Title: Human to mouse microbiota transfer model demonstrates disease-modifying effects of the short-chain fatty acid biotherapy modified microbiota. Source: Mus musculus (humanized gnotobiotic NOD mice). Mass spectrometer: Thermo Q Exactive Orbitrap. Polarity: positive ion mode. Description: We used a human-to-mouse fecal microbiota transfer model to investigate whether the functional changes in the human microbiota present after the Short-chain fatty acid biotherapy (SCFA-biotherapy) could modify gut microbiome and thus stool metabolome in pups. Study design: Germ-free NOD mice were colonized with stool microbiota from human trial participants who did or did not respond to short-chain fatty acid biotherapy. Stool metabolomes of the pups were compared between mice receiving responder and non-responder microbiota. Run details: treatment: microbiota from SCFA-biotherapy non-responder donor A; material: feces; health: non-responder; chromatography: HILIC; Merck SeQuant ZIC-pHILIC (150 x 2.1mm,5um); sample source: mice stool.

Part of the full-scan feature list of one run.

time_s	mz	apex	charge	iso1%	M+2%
877	133.0742	1.3e6	-	-	-
877	244.0803	1.2e6	-	-	-
877	312.1559	1.1e6	-	-	-
877	343.1984	1.0e6	-	-	-
877	304.1385	9.0e5	-	-	-
879	427.1828	1.9e6	-	-	-
879	398.1938	1.1e6	-	-	-
879	345.1782	9.3e5	-	-	-
880	383.1170	2.3e6	1	17	-
880	202.0716	1.5e6	-	-	-
880	194.1030	1.4e6	-	-	-
880	250.0927	1.3e6	-	-	-
880	233.1136	1.3e6	-	-	-
880	293.1711	1.3e6	-	-	-
880	364.1878	9.8e5	-	-	-
880	344.1557	9.3e5	-	-	-
880	166.0867	8.8e5	-	-	-
881	134.0814	4.7e6	-	-	-
882	272.1124	1.6e6	-	-	-
882	211.1080	8.8e5	-	-	-
883	129.0661	4.6e6	-	-	-
883	216.0983	1.7e6	-	-	-
884	385.1243	1.2e6	-	-	-
884	373.1608	1.0e6	-	-	-
884	380.1561	9.7e5	-	-	-
885	298.1764	4.1e6	1	16	-
885	396.1886	1.9e6	-	-	-
885	400.2149	1.3e6	-	-	-
885	257.1134	9.9e5	-	-	-
885	412.1826	9.3e5	-	-	-
886	314.1352	1.4e6	-	-	-
886	259.0928	1.1e6	-	-	-
886	270.1192	1.1e6	-	-	-
887	219.1345	1.3e6	-	-	-
888	410.1659	1.7e6	-	-	-
888	412.2189	8.9e5	-	-	-
889	247.0929	2.1e6	-	-	-
889	193.0825	1.0e6	-	-	-
890	287.1359	2.9e6	-	-	-
890	282.1569	2.7e6	-	-	-
890	259.1403	2.5e6	-	-	-
890	315.1543	1.7e6	-	-	-
890	148.0483	1.2e6	-	-	-
890	280.1657	9.4e5	-	-	-
890	362.1695	9.4e5	-	-	-
891	337.1606	1.2e6	-	-	-
892	226.0826	2.8e6	-	-	-
892	102.0551	2.6e6	-	-	-
892	256.1181	1.2e6	-	-	-
892	206.0665	1.1e6	-	-	-
892	336.1553	9.4e5	-	-	-
893	367.2226	2.3e6	-	-	-
893	273.1276	1.2e6	-	-	-
893	148.0410	1.1e6	-	-	-
894	256.0818	3.6e6	-	-	-
894	150.0650	1.4e6	-	-	-
895	280.1396	2.4e6	-	-	-
895	324.1558	1.7e6	1	30	-
895	316.1873	1.5e6	-	-	-
895	148.0728	1.1e6	-	-	-
895	319.1499	8.7e5	-	-	-
895	395.2309	2.1e6	-	-	-
895	275.1440	1.3e6	-	-	-
895	112.0507	1.3e6	-	-	-
895	304.1872	1.2e6	-	-	-
895	132.1021	9.7e5	-	-	-
896	290.1355	3.3e6	-	-	-
896	308.0645	2.3e6	-	-	-
897	306.1183	2.7e6	-	-	-
897	361.1731	2.2e6	1	32	-
897	219.0980	1.3e6	-	-	-
897	343.1985	1.3e6	-	-	-
897	358.2095	1.1e6	-	-	-
897	160.1083	1.0e6	-	-	-
897	153.0901	8.9e5	-	-	-
898	176.1035	1.6e6	-	-	-
899	434.2146	1.4e6	-	-	-
899	158.0451	1.4e6	-	-	-
899	432.2461	1.4e6	-	-	-
899	310.1138	1.3e6	-	-	-
899	307.1658	9.0e5	-	-	-
900	190.1192	4.6e6	-	-	-
900	282.1089	2.9e6	-	-	-
900	283.1287	2.5e6	1	16	-
900	169.0587	1.7e6	-	-	-
900	303.0683	1.0e6	-	-	-
900	242.0662	1.0e6	-	-	-
900	402.1970	9.7e5	-	-	-
901	292.1396	1.1e6	-	-	-
901	264.0484	1.1e6	-	-	-
902	132.0658	2.1e6	-	-	-
902	334.1607	2.0e6	-	-	-
902	466.2310	1.6e6	-	-	-
902	274.0921	1.4e6	-	-	-
902	400.2082	1.0e6	-	-	-
902	154.1006	1.0e6	-	-	-
902	142.0502	9.1e5	-	-	-
902	280.0222	8.9e5	-	-	-
903	288.1202	2.0e6	-	-	-
903	293.1348	1.2e6	-	-	-
903	375.1882	1.0e6	-	-	-
903	447.1726	9.4e5	-	-	-
903	153.0843	9.3e5	-	-	-
903	294.1454	9.3e5	-	-	-
904	146.0926	4.2e6	-	-	-
904	240.1347	3.7e6	-	-	-
904	236.1245	3.5e6	-	-	-
904	369.2135	2.1e6	-	-	-
904	404.1559	1.9e6	-	-	-
904	416.2140	1.0e6	-	-	-
904	401.1927	9.8e5	-	-	-
905	206.0453	2.8e6	-	-	-
905	244.1660	1.6e6	-	-	-
905	403.1824	1.2e6	-	-	-
905	295.1385	1.1e6	-	-	-
906	188.0558	3.7e6	-	-	-
906	264.1083	1.9e6	-	-	-
906	435.2011	1.0e6	-	-	-
906	311.1121	1.5e6	-	-	-
906	345.1793	8.7e5	-	-	-
907	533.2941	1.0e6	1	45	-
908	425.1344	9.5e5	-	-	-
908	250.0824	8.9e5	-	-	-
909	384.1506	3.3e6	-	-	-
909	406.1320	2.4e6	-	-	-
909	262.1404	2.0e6	-	-	-
909	322.1509	1.2e6	-	-	-
909	332.1818	1.2e6	-	-	-
910	335.0643	4.7e6	-	-	-
910	120.0657	3.9e6	-	-	-
910	425.2398	2.2e6	-	-	-
910	257.1395	1.1e6	-	-	-
911	354.2026	3.3e6	1	21	-
911	418.2024	2.8e6	-	-	-
911	398.2042	1.7e6	-	-	-
911	285.1437	1.5e6	-	-	-
911	387.1760	9.3e5	-	-	-
912	342.1265	1.8e6	-	-	-
912	241.0821	1.3e6	-	-	-
912	331.1487	1.0e6	-	-	-
912	399.2324	9.2e5	-	-	-
913	372.2319	1.4e6	-	-	-
914	291.1548	1.7e6	-	-	-
914	139.0555	1.6e6	-	-	-
914	358.1011	1.6e6	-	-	-
915	313.1391	1.5e6	-	-	-
916	339.1067	3.2e6	-	-	-
916	244.2024	2.8e6	-	-	-
916	323.1320	1.2e6	-	-	-
916	234.1088	1.2e6	-	-	-
917	318.1300	2.2e6	-	-	-
917	118.0768	3.0e6	-	-	-
917	245.1136	2.0e6	-	-	-
917	386.2042	1.6e6	-	-	-
917	132.0770	1.3e6	-	-	-
917	315.1784	1.1e6	-	-	-
917	378.1762	1.0e6	-	-	-
917	405.1719	9.7e5	-	-	-
918	174.0877	3.0e6	-	-	-
918	90.0550	1.6e6	-	-	-
918	336.0481	1.2e6	-	-	-
919	118.0952	3.5e6	-	-	-
919	118.0699	2.0e6	-	-	-
919	120.0904	1.6e6	-	-	-
919	275.1359	1.3e6	-	-	-
919	118.1214	1.1e6	-	-	-
919	430.1933	9.1e5	-	-	-
920	266.0876	4.3e6	-	-	-
920	139.0685	1.4e6	-	-	-
920	118.0521	1.2e6	-	-	-
922	119.0836	1.7e6	-	-	-
922	501.2297	1.6e6	1	54	-
922	344.2548	1.0e6	-	-	-
922	268.0931	8.8e5	-	-	-
923	130.1592	3.0e6	-	-	-
924	97.9914	2.3e6	-	-	-
925	266.1237	2.6e6	-	-	-
925	118.0977	1.9e6	-	-	-
925	232.0455	1.5e6	-	-	-
925	373.1601	1.2e6	-	-	-
925	247.1655	1.1e6	-	-	-
926	203.1144	2.8e6	-	-	-
926	296.1607	1.9e6	-	-	-
926	128.0180	1.3e6	-	-	-
927	497.3033	2.4e6	-	-	-
927	447.2089	1.8e6	-	-	-
927	303.1310	1.5e6	-	-	-
927	352.1604	1.2e6	-	-	-
927	148.0042	1.1e6	-	-	-
927	423.1101	9.1e5	-	-	-
927	346.1696	8.8e5	-	-	-
927	415.1465	3.0e6	-	-	-
927	330.1399	1.5e6	-	-	-
927	205.0824	1.3e6	-	-	-
927	202.0827	9.0e5	-	-	-
928	212.1217	3.8e6	-	-	-
928	118.1033	1.5e6	-	-	-
928	326.1713	1.3e6	-	-	-
928	254.1506	1.2e6	-	-	-
928	263.1241	1.1e6	-	-	-
928	226.0384	9.5e5	-	-	-
929	163.0605	3.3e6	-	-	-
929	145.0498	1.3e6	-	-	-
930	345.1651	4.0e6	-	-	-
930	422.1064	3.9e6	-	-	-
930	248.0591	2.6e6	-	-	-
930	245.1498	9.5e5	-	-	-
931	129.0549	2.9e6	-	-	-
931	310.1765	2.0e6	-	-	-
931	254.0194	1.7e6	-	-	-
931	162.0875	1.1e6	-	-	-
931	238.0454	1.0e6	-	-	-
931	212.6232	1.0e6	-	-	-
932	205.1188	2.8e6	-	-	-
932	110.0602	1.7e6	-	-	-
932	268.1402	9.2e5	-	-	-
932	186.0749	9.0e5	-	-	-
932	471.2475	8.7e5	-	-	-
933	403.1348	3.8e6	1	26	-
933	224.0670	1.4e6	-	-	-
934	435.1915	4.0e6	-	-	-
934	283.1410	1.5e6	-	-	-
934	272.1593	1.4e6	-	-	-
934	327.1548	1.4e6	1	20	-
934	295.1655	8.8e5	-	-	-
935	273.1200	1.1e6	-	-	-
935	418.2306	9.7e5	-	-	-
935	380.1832	9.5e5	-	-	-
935	368.1939	9.5e5	-	-	-
936	304.1508	1.3e6	-	-	-
936	111.0442	1.0e6	-	-	-
937	277.1399	2.0e6	-	-	-
937	281.1499	1.9e6	-	-	-
938	374.0964	3.1e6	-	-	-
938	285.1445	2.1e6	1	18	-
938	184.0280	1.7e6	-	-	-
938	299.1603	1.6e6	-	-	-
938	198.0404	9.1e5	-	-	-
938	330.2027	4.4e6	1	17	-
938	337.1610	3.8e6	-	-	-
938	452.2145	1.8e6	-	-	-
938	375.1182	1.7e6	-	-	-
938	319.1490	1.3e6	-	-	-
939	436.1845	1.8e6	1	22	-
939	406.2192	1.1e6	-	-	-
940	365.1059	2.1e6	-	-	-
940	445.1933	2.1e6	1	42	-
940	297.0964	1.9e6	-	-	-
940	202.0482	1.5e6	-	-	-
940	150.0764	1.4e6	-	-	-
940	397.2335	9.3e5	-	-	-
941	231.0980	8.7e5	-	-	-
942	324.1295	1.5e6	-	-	-
942	290.0876	1.5e6	-	-	-
942	241.1187	1.4e6	-	-	-
943	264.6191	1.6e6	2	45	-
943	198.0601	1.3e6	-	-	-
944	246.1090	3.6e6	-	-	-
944	398.1329	2.5e6	-	-	-
944	323.1451	2.3e6	-	-	-
944	316.1873	8.7e5	-	-	-
945	360.1752	1.6e6	1	30	-
945	195.0294	1.5e6	-	-	-
947	269.1863	2.1e6	1	13	-
947	372.1862	1.2e6	-	-	-
947	389.1180	1.2e6	-	-	-
948	342.1663	1.5e6	1	25	-
949	117.0548	9.2e5	-	-	-
950	177.1069	3.5e6	1	12	-
950	367.1141	2.5e6	1	23	-
950	298.1039	2.4e6	-	-	-
950	479.2509	9.3e5	-	-	-
950	355.1017	8.7e5	-	-	-
951	399.1452	3.7e6	1	20	-
951	344.1572	1.5e6	-	-	-
951	242.1252	1.3e6	-	-	-
951	113.0711	1.1e6	-	-	-
952	305.1470	1.5e6	-	-	-
952	419.2137	9.6e5	-	-	-
952	232.0819	8.7e5	-	-	-
953	296.1610	2.0e6	1	17	-
953	209.1402	1.5e6	-	-	-
954	339.1548	1.8e6	1	32	-
954	198.0855	1.2e6	-	-	-
954	144.9278	9.5e5	-	-	-
954	114.1027	9.0e5	-	-	-
955	317.1460	3.9e6	-	-	-
955	324.1921	2.0e6	1	19	-
955	340.1872	9.0e5	-	-	-
956	370.1731	2.7e6	-	-	-
956	225.1238	9.8e5	-	-	-
957	330.1187	2.2e6	-	-	-
957	429.2465	1.0e6	-	-	-
957	261.1197	9.2e5	-	-	-
958	127.0687	3.7e6	-	-	-
958	509.2625	9.6e5	-	-	-
959	334.1614	1.4e6	-	-	-
959	491.2481	1.1e6	-	-	-
959	231.0382	1.0e6	-	-	-
959	110.0571	9.9e5	-	-	-
960	267.1343	1.3e6	-	-	-
960	343.1229	9.4e5	-	-	-
960	261.1562	1.2e6	-	-	-
960	366.1304	9.8e5	1	40	-
961	344.1942	8.9e5	-	-	-
962	472.2086	1.8e6	-	-	-
962	513.1224	1.3e6	-	-	-
962	351.0692	9.8e5	-	-	-
963	310.1765	3.1e6	-	-	-
963	286.1518	1.6e6	1	16	-
963	276.1673	8.8e5	-	-	-
964	94.9297	4.0e6	-	-	-
964	492.1933	2.3e6	-	-	-
964	218.1504	2.0e6	-	-	-
964	246.1273	1.7e6	-	-	-
965	375.1760	4.6e6	1	25	6
965	319.1620	3.4e6	1	17	-
965	307.0961	2.1e6	-	-	-
965	383.0787	1.1e6	1	25	-
965	329.0978	9.0e5	-	-	-
966	351.1763	1.6e6	-	-	-
966	271.1285	1.4e6	-	-	-
966	295.1657	9.5e5	-	-	-
967	326.0494	4.6e6	1	16	-
967	270.1007	1.3e6	-	-	-
967	234.0435	9.6e5	-	-	-
967	283.1407	8.8e5	-	-	-
968	427.2447	3.7e6	1	27	-
968	270.1453	1.2e6	-	-	-
968	417.1877	8.9e5	-	-	-
970	246.1565	3.8e6	-	-	-
970	257.1502	1.8e6	-	-	-
970	261.1447	1.4e6	-	-	-
971	382.0831	1.8e6	-	-	-
971	291.1541	1.5e6	-	-	-
971	221.0771	1.2e6	-	-	-
971	269.1366	9.3e5	-	-	-
972	171.1496	4.1e6	-	-	-
973	220.0821	1.2e6	-	-	-
973	345.1067	1.0e6	-	-	-
974	407.2294	4.4e6	1	21	-
974	192.1388	1.3e6	-	-	-
978	304.1873	1.8e6	1	20	-
979	271.1407	3.8e6	2	22	-
979	343.1621	1.2e6	-	-	-
979	358.2090	8.9e5	-	-	-
980	285.1567	9.2e5	-	-	-
981	197.0984	1.2e6	-	-	-
983	404.2148	2.1e6	-	-	-
983	264.0719	1.6e6	-	-	-
983	511.2925	9.1e5	-	-	-
984	327.1065	2.4e6	1	12	-
984	267.1343	1.7e6	-	-	-
984	421.2446	1.2e6	1	23	-
984	261.0488	9.6e5	-	-	-
986	317.1461	3.0e6	-	-	-
987	262.1398	1.2e6	-	-	-
988	252.0483	9.7e5	-	-	-
988	258.1451	8.8e5	-	-	-
990	205.9855	2.5e6	-	-	-
990	278.0875	1.4e6	-	-	-
991	329.0979	2.7e6	1	16	-
991	326.1714	2.4e6	-	-	-
991	185.0562	9.6e5	-	-	-
991	367.0539	9.6e5	-	-	-
992	194.8775	1.6e6	-	-	-
993	531.2678	1.6e6	-	-	-
993	263.1605	4.4e6	1	11	-
993	335.1008	1.4e6	-	-	-
993	234.1088	9.0e5	-	-	-
994	371.1810	3.2e6	-	-	-
994	148.0971	3.1e6	1	9	-
994	305.1464	1.4e6	1	27	-
994	251.0547	9.1e5	-	-	-
995	491.3002	2.8e6	-	-	-
995	246.1089	1.9e6	-	-	-
995	253.1185	1.3e6	1	22	-
995	292.1027	1.1e6	-	-	-
995	376.7882	9.1e5	-	-	-
996	302.1545	9.0e5	-	-	-
997	312.1556	8.9e5	-	-	-
999	272.1360	1.2e6	-	-	-
999	314.7877	1.0e6	-	-	-
1000	393.2138	2.6e6	-	-	-
1000	344.1817	1.0e6	1	30	-
1000	276.1546	9.3e5	-	-	-
1001	276.8320	1.8e6	-	-	-
1002	286.1518	8.9e5	-	-	-
1004	367.2057	1.3e6	-	-	-
1004	162.8999	1.1e6	-	-	-
1004	304.1614	9.4e5	-	-	-
1004	96.9278	2.1e6	-	-	-
1004	138.9197	1.1e6	-	-	-
1004	258.1204	1.0e6	-	-	-
1004	413.2290	9.5e5	-	-	-
1005	178.8738	4.6e6	-	-	-
1005	232.8422	1.5e6	-	-	-
1005	216.8683	1.3e6	-	-	-
1008	310.1766	1.5e6	1	19	-
1008	544.1366	1.3e6	-	-	-
